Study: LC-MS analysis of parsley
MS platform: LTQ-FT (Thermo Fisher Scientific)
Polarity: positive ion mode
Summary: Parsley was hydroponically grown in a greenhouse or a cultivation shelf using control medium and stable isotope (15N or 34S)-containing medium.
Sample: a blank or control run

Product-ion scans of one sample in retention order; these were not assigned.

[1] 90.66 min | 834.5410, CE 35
Large: [313.257 335.269 539.456 561.491 573.354 591.144 799.395 816.575 817.348]
Small: [389.384 403.024 442.351 443.266 781.567]

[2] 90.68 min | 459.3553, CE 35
Large: [136.891 239.198 255.044 271.179 277.349 311.230 347.124 355.188 371.211 385.251 403.380 431.177 441.486 451.051]

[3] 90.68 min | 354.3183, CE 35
Large: [313.262 331.023 336.249]
Small: [295.368 337.257]

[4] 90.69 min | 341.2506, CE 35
Large: [323.236]
Small: [187.049 209.107 247.228 305.349]

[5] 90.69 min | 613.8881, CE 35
Large: [255.132 309.250 323.269 367.390 369.201 483.339 486.186 497.239 525.418 553.212 555.282 578.220 595.246 596.196]

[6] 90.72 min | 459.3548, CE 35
Large: [255.296 290.350 329.255 345.016 371.221 385.005 399.167 441.340]
Small: [162.016 252.869 354.249 363.276 397.258 413.424]

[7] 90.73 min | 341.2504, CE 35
Large: [323.274]
Small: [173.041 183.050 209.044 245.309 247.288 295.168 299.160 305.291]

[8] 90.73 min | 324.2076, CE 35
Large: [268.162]
Small: [212.140]

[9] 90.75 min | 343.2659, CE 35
Large: [325.249]
Small: [255.250 301.125 307.246]

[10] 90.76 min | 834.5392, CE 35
Large: [313.321 335.412 539.311 561.400 573.503 591.284 799.470 817.113]
Small: [261.205 664.894 716.065 760.409 774.700 781.334]

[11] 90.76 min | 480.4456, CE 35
Large: [306.988 321.253 340.351 346.076 392.297 406.362 422.317 423.112 431.174 445.065 452.211 462.224 463.334]
Small: [393.152]

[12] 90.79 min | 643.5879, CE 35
Large: [557.618 595.276 608.301 608.983 626.356 627.064]
Small: [442.186 458.862 472.244 524.735 566.606 582.656 584.538 615.472]

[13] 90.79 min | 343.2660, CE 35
Large: [325.309]
Small: [109.042 301.222 307.339 324.259]

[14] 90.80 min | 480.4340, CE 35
Large: [336.389 363.312 376.369 419.426 420.385 421.287 422.461 434.719 462.319 463.349]
Small: [352.189 425.043 433.906 435.883]

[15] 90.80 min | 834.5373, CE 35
Large: [261.261 313.271 335.296 539.342 561.319 572.871 573.517 591.199 745.283 799.158 817.177]
Small: [357.140 760.554 774.451]

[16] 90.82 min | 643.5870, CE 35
Large: [266.934 306.104 326.124 351.306 372.255 487.492 561.617 568.186 578.485 584.400 587.398 608.946 626.414 627.411]

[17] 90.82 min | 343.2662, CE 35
Large: [325.177]
Small: [109.115 301.230 307.103]

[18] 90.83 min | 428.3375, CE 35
Large: [372.158 397.194 410.366 411.171]
Small: [198.128 210.099 237.129 265.236 309.188 312.295 321.356 368.044 379.345 383.184]

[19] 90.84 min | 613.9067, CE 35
Large: [235.067 267.205 339.388 351.053 383.303 411.353 423.492 425.281 447.254 481.178 525.412 553.308 595.477 596.724]

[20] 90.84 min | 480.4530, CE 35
Large: [323.207 420.317 421.222 461.790 462.429]
Small: [333.336 378.338 392.475 393.341 419.430 422.352 434.253 437.165 463.539]

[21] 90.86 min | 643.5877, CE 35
Large: [193.851 363.441 433.156 466.244 497.135 515.873 539.443 556.797 557.587 586.447 609.192 613.377 626.445 627.397]

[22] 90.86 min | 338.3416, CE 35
Large: [303.267 320.212 321.324]
Small: [135.022 149.123 163.158 177.219 184.051 198.059 226.217 240.231 254.265 268.244 282.350]

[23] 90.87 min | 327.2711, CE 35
Large: [310.145]
Small: [213.150 214.142 228.199 250.105 282.294 292.189 311.071]

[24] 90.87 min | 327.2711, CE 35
Large: [255.219 311.190]
Small: [131.072 136.948 174.910 181.130 183.026 187.161 197.050 229.001 250.911 252.963 293.194 297.283]

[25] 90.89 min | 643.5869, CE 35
Large: [323.088 333.249 381.326 411.442 439.056 453.195 503.349 506.919 511.433 513.128 569.501 583.505 625.417 626.343]

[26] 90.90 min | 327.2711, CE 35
Large: [252.929 311.211]
Small: [137.004 174.886 183.114 197.209 215.266 229.292 250.979 255.064 283.218 293.183]

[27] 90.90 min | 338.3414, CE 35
Large: [303.329 320.267 321.352]
Small: [122.976 135.101 149.130 163.159 198.095 205.230 226.223 240.268 254.265 268.181 282.333]

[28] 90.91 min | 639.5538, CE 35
Large: [389.244 405.821 406.931 551.316 579.310 581.255 611.531 621.332]
Small: [311.344 371.361 387.275 449.233 451.233 565.175]

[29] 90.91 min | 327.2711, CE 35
Large: [310.185]
Small: [214.171 228.163 250.280 282.206 297.270 311.089]

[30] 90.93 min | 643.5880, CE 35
Large: [325.345 367.221 395.305 441.197 499.510 511.457 555.552 585.607 587.032 589.897 625.365]
Small: [454.354 467.212 494.777]

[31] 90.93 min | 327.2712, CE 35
Large: [311.186]
Small: [109.027 123.045 137.014 181.198 182.939 229.137 250.945 252.956 255.198 283.228 293.279 295.257 297.350]

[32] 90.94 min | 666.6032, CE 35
Large: [395.216 409.447 433.418 435.208 495.342 509.304 521.462 535.461 579.616 605.541 607.532 626.332 635.294 649.496]

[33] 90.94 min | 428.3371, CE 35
Large: [368.131 392.271 410.296]
Small: [266.011 281.780 283.353 337.266 379.195 380.160 385.760 387.000 393.368 396.798 411.285]

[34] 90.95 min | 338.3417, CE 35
Large: [303.324 320.277 321.280]
Small: [135.005 149.046 163.071 167.068 198.233 207.127 212.240 226.107 254.182 268.214 310.342]

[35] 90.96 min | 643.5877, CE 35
Large: [223.116 296.310 325.055 339.372 404.701 411.184 455.296 497.500 583.338 588.966 597.434 607.363 625.538 626.427]

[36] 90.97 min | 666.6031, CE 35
Large: [337.236 363.199 365.169 423.488 537.457 565.432 593.249 607.457 608.754 633.241 635.343 649.468 650.563]
Small: [319.133]

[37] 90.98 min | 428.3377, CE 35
Large: [410.311 411.149]
Small: [197.014 294.195 296.170 302.197 310.351 316.301 339.050 354.913 382.361 383.301 392.906 396.884]

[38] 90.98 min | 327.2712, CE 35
Large: [310.197]
Small: [129.042 130.149 214.165 228.159 249.302 250.104 292.238 297.089 311.194]

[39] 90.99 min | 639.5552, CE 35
Large: [249.297 389.272 407.257 465.235 579.357 611.213 621.451]
Small: [365.213 369.307 417.344 508.784 537.437 551.490 595.396]

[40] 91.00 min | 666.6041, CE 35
Large: [452.358 511.447 550.277 606.408 609.317 613.437 635.226 648.363 649.472]
Small: [409.221 519.662 578.504 620.567 630.634]

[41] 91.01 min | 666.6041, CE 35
Large: [579.408 593.146 607.281 635.797 649.461]
Small: [279.152 363.212 437.378 451.250 511.698 519.287 535.290 565.316 642.808]

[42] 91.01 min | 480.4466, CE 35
Large: [462.355 463.441]
Small: [210.104 349.255 364.356 378.406 418.213 420.293 422.152 423.195 436.434 438.220 440.141 450.725]

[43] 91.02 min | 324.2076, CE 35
Large: [268.115]
Small: [212.126]

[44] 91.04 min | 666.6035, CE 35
Large: [313.213 364.259 406.227 438.149 460.012 593.032 605.953 607.455 610.458 613.226 622.256 631.367 648.567 649.503]

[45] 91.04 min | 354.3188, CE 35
Large: [313.186 331.010 336.279]
Small: [295.131 326.220 337.357]

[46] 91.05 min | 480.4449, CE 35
Large: [253.071 294.161 337.326 348.388 350.325 392.451 393.367 422.445 423.366 462.289 463.496]
Small: [268.188 307.039 470.738]

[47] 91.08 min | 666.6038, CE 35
Large: [579.453 608.557 648.454 649.542]
Small: [277.275 377.986 482.472 521.163 528.492 566.325 578.576 592.099 606.222 630.610]

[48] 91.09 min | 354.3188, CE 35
Large: [313.191 330.952 336.248]
Small: [295.141 337.186]

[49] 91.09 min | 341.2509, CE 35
Large: [323.226]
Small: [120.951 135.026 187.117 209.081 223.027 247.218 305.282]

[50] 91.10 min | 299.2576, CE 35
Large: [281.213]
Small: [145.115 210.960 221.144 225.190 239.176 241.079 256.741 263.025 271.033 278.911 282.186 283.283]

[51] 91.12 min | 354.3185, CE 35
Large: [313.251 331.126 336.283]
Small: [295.189 337.364]

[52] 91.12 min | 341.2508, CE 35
Large: [323.260]
Small: [143.025 159.065 169.043 183.080 187.070 209.071 305.167]

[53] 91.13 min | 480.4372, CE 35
Large: [422.360 462.339 463.401]
Small: [252.162 295.297 322.075 335.371 353.277 379.409 393.206 406.443 420.335 421.146 434.469]

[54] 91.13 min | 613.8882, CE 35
Large: [295.269 425.397 453.447 465.303 553.529 555.317 595.392 596.228]
Small: [353.349 367.183 369.217 427.290 497.198 577.252]

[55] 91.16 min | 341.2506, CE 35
Large: [323.216]
Small: [135.078 143.035 173.025 183.106 187.153 209.153 223.262 305.237]

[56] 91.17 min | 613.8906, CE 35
Large: [209.096 337.278 367.303 410.154 425.186 439.240 465.254 480.237 481.079 536.442 539.504 553.501 595.333 596.400]

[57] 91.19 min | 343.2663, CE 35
Large: [325.166]

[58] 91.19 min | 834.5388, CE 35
Large: [313.322 539.361 573.550 590.720 591.502 799.251 816.485 817.210]
Small: [335.368 464.716 561.326 578.894 763.130 781.599]

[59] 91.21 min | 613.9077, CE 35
Large: [271.107 313.080 321.155 353.245 409.397 425.293 439.198 441.223 467.338 483.545 539.290 553.202 595.480 596.278]

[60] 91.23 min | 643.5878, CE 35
Large: [207.040 283.016 345.389 402.990 514.117 517.402 586.441 608.806 626.182 627.034]
Small: [485.003 559.534 581.081 600.599]

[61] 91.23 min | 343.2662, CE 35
Large: [325.218]
Small: [255.064 301.198 307.303]

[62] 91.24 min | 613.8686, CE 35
Large: [251.271 367.053 381.322 425.216 441.184 453.366 525.547 527.519 539.261 553.425 555.343 577.430 595.317 596.296]

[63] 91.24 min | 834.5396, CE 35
Large: [313.361 335.362 539.295 561.155 573.523 591.361 781.395 799.428 817.293]
Small: [267.233 509.662 579.115 746.594 763.653]

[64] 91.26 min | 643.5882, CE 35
Large: [279.127 289.324 306.965 339.215 342.214 354.082 514.491 591.158 608.883 626.565 627.472 635.372]
Small: [210.170 521.122]

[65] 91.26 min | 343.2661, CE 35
Large: [325.163]
Small: [255.121 301.260 307.339]

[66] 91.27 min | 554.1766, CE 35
Large: [291.327 321.271 465.424 491.495 493.366 494.365 495.528 535.350 536.295]
Small: [327.009 379.252 395.285 423.239 479.304]

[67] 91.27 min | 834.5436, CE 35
Large: [313.241 317.093 335.358 539.246 561.265 573.537 591.519 799.595 816.729 817.390]
Small: [353.272 630.006 774.625 815.879]

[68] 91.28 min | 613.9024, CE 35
Large: [293.127 295.144 313.291 323.249 367.161 425.353 483.239 521.270 539.412 551.485 553.272 577.456 595.479 596.423]

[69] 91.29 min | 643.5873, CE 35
Large: [269.840 339.257 500.332 513.394 527.425 531.564 582.378 590.600 594.641 600.285 601.969 609.192 626.243 627.324]

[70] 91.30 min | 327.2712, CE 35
Large: [252.917 311.222]
Small: [156.997 183.119 197.025 215.194 228.861 239.079 250.820 255.135 283.318 293.255 297.053 312.048]

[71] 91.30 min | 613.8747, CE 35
Large: [293.343 325.061 367.147 423.140 439.335 483.145 525.717 539.485 553.015 581.240 595.343 596.564]
Small: [209.141 467.215]

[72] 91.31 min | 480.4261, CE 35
Large: [360.233 374.247 378.436 393.374 422.226 423.254 436.354 462.338 463.375]
Small: [252.191 348.949 419.494 420.366 444.694]

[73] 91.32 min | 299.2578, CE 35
Large: [281.147]
Small: [146.941 181.196 183.040 195.103 199.139 209.155 211.131 213.207 225.044 239.073 263.017 267.218 282.196]

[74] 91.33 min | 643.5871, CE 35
Large: [237.139 325.154 381.142 495.452 511.192 513.213 531.150 543.302 569.466 599.454 608.382 611.349 625.318 626.351]

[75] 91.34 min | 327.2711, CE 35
Large: [252.975 311.123]
Small: [137.019 175.013 181.150 182.917 187.077 196.976 249.958 250.981 255.050 283.276 293.249 297.296]

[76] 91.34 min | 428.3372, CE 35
Large: [365.047 379.118 397.270 410.334 411.239]
Small: [212.104 267.245 337.151 352.748 370.261 385.804 386.996 392.259 393.278]

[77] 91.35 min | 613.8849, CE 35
Large: [291.331 307.253 309.208 365.205 381.347 465.217 469.438 482.931 496.236 553.527 567.239 578.128 595.469 596.162]

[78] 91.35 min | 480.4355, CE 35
Large: [378.658 419.493 421.152 422.364 462.396 463.215]
Small: [179.096 298.106 336.349 356.394 376.975 390.178 393.303 436.260]

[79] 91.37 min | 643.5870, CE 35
Large: [373.294 423.261 511.301 513.354 555.312 569.295 625.347]
Small: [267.278 349.169 381.411 525.265 576.367 585.463 608.018]

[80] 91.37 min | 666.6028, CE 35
Large: [479.438 535.173 607.453 649.102 649.919]
Small: [493.351 519.259 521.280 524.139 537.459 579.520 631.250 632.460 658.233]

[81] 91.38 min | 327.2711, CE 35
Large: [252.923 255.154 311.171]
Small: [97.112 137.019 181.110 182.979 198.867 215.174 229.016 250.937 293.334 297.285 298.199]

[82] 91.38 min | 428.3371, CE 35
Large: [309.370 336.085 392.998 410.361 411.232 418.853]
Small: [210.065 252.773 256.902 325.880 361.189 368.120 378.692 409.695]

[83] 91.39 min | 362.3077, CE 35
Large: [136.936 169.101 228.195 232.255 288.006 309.229 316.214 344.251 345.191]
Small: [182.837 217.943 245.121 279.186 287.152]

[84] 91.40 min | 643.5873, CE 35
Large: [198.086 341.223 453.305 455.332 471.350 483.370 495.283 513.371 523.362 558.519 583.480 585.623 625.357 626.415]

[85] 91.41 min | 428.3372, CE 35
Large: [340.273 383.343 397.154 410.127 411.178]
Small: [147.092 178.018 315.302 354.030 368.400 370.370 379.091 392.895 409.144]

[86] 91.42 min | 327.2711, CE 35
Large: [310.170]
Small: [214.083 228.123 250.281 281.951 292.163 297.078 311.184]

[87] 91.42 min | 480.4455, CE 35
Large: [421.364 422.315 462.324 463.457]
Small: [221.106 279.275 350.356 382.377 393.417 418.472 420.488 434.304 436.297 438.946]

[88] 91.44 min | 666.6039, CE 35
Large: [309.365 311.277 324.367 328.385 366.291 403.107 451.319 480.349 534.383 564.910 606.213 631.286 648.565 649.341]

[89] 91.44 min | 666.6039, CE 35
Large: [393.325 403.319 421.443 535.483 549.565 579.294 593.619 607.419 609.502 649.507 650.409]
Small: [341.079 363.362 461.295]

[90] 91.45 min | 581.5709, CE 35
Large: [507.249 521.447 563.348]
Small: [277.197 337.257 351.320 391.329 393.423 395.221 407.374 409.256 477.443 479.415 522.847]

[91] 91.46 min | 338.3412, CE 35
Large: [303.331 320.259]
Small: [125.037 135.145 149.001 163.084 198.201 209.224 212.116 226.150 240.258 254.136 268.278 282.331]
